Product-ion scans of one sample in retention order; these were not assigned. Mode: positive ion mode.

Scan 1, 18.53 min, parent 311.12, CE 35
181.95 / 999 | 264.92 / 95 | 293.11 / 82

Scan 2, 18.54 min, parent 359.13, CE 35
177.99 / 469 | 312.99 / 999 | 314.86 / 41

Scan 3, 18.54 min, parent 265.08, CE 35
118.83 / 903 | 135.89 / 999 | 248.10 / 78

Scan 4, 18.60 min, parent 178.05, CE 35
87.83 / 999 | 113.94 / 54 | 159.91 / 322

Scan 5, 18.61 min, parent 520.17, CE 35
177.95 / 999 | 247.26 / 62 | 345.25 / 45

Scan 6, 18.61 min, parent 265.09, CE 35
118.96 / 878 | 135.87 / 999 | 248.01 / 83

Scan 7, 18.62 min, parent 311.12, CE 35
182.02 / 999 | 293.16 / 50

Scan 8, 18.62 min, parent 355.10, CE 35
178.02 / 999 | 265.14 / 67 | 309.11 / 82 | 313.15 / 129 | 314.25 / 65 | 330.96 / 62 | 336.99 / 44

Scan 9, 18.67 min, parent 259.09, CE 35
129.90 / 999

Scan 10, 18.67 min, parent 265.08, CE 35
118.81 / 862 | 135.87 / 999 | 248.08 / 78

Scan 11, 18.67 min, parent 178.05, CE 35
87.82 / 999 | 113.87 / 51 | 159.91 / 320

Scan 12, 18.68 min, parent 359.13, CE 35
177.96 / 999 | 286.15 / 160 | 313.01 / 740 | 314.91 / 42

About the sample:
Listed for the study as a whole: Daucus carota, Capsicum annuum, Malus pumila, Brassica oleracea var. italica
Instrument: LTQ-FT (Thermo Fisher Scientific)
Run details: tissue: peeled bulb; organism: Allium cepa; isolate: KDRI2022_SE62_KP012
Data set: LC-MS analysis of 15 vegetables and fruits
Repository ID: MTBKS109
